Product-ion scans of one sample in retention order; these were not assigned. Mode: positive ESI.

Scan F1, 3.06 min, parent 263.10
(147.0065 16); (147.9881 32); (176.0297 10); (198.9874 9);
(200.1301 12); (201.0685 9); (203.1255 10); (217.1202 25);
(218.0082 20); (219.1559 22); (221.0169 9); (244.1490 19);
(245.0912 100); (246.0275 47)

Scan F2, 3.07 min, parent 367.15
(229.0748 17); (247.0390 28); (271.0312 7); (305.0685 6);
(306.2197 5); (313.1104 5); (321.1443 13); (322.1788 7);
(323.1957 13); (331.2252 17); (332.1133 6); (348.2232 14);
(349.1257 100); (350.1175 32)

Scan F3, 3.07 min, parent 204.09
(85.9821 5); (125.9807 32); (138.1205 3); (142.1533 3);
(144.0120 6); (145.0267 6); (157.9926 20); (162.0457 5);
(167.9718 26); (171.9313 5); (176.1167 17); (186.0311 100);
(187.0007 10); (195.2095 8)

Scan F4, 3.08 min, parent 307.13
(219.0162 5); (245.1805 6); (246.1211 6); (247.1162 4);
(248.1144 4); (261.0488 7); (262.1809 11); (263.0632 16);
(271.0940 9); (277.0546 5); (279.1081 6); (288.1117 19);
(289.0186 100); (290.0809 28)

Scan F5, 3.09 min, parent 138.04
(56.0420 3); (69.0833 1); (81.9377 4); (83.0285 3);
(92.1247 3); (96.0018 40); (97.0157 15); (102.0350 1);
(107.8729 2); (110.9665 46); (120.0566 27); (120.9219 43);
(138.0367 100)

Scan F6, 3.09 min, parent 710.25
(339.2372 8); (444.1135 8); (463.7018 11); (507.1685 8);
(562.3370 11); (605.9266 8); (623.1232 8); (630.2914 9);
(648.0841 13); (666.1473 22); (674.2028 19); (692.0735 100);
(692.7185 19); (693.3262 8)

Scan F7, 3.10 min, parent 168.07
(108.0068 5); (109.0272 3); (110.0266 9); (111.9882 8);
(121.9121 7); (122.9276 3); (124.0269 6); (125.9247 100);
(126.9949 3); (136.0529 5); (137.9249 6); (139.9318 22);
(149.9457 61); (150.9445 19)

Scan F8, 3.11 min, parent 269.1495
(179.0230 5); (183.1412 4); (205.1061 5); (207.1541 7);
(209.1122 13); (210.0875 5); (223.0539 19); (224.1359 5);
(225.0894 16); (233.2310 7); (239.0397 6); (241.0490 8);
(251.0513 100); (252.1242 17)

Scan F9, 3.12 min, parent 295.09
(148.0974 3); (231.1529 3); (233.1525 5); (234.1283 4);
(235.2180 5); (248.2371 4); (249.0598 10); (250.1331 8);
(251.0582 16); (259.1414 7); (267.0901 3); (276.1707 21);
(277.1056 100); (278.0427 10)

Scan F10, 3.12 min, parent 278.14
(174.1441 5); (192.0422 4); (214.0085 4); (216.0794 7);
(217.9641 9); (232.0211 13); (233.0676 3); (234.0828 13);
(236.0617 6); (242.0141 7); (250.0531 9); (260.0673 100);
(260.9110 17); (268.8665 3)

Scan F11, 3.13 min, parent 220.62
(160.0188 7); (161.0685 6); (174.1025 15); (175.0898 17);
(176.1182 7); (177.0440 19); (177.9230 11); (179.0886 10);
(192.0156 12); (193.1367 14); (201.9735 51); (203.0591 100);
(203.9157 8); (211.9321 9)

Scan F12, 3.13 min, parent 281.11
(193.9494 4); (206.9865 4); (217.0882 4); (219.0524 12);
(220.1521 7); (221.0157 7); (234.1942 5); (235.1129 17);
(236.0594 5); (237.0584 21); (245.0366 7); (262.0559 21);
(263.0887 100); (264.0089 17)

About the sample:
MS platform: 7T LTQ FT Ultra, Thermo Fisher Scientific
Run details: method: reverse phase LC, positive ESI, FT-ICR; run type: pooled QC
Project: MetaboLights MTBLS281 - GNPS Sponge exhalent seawater contains a unique chemical profile of dissolved organic matter
Keywords: Coral reef sea water
Accession: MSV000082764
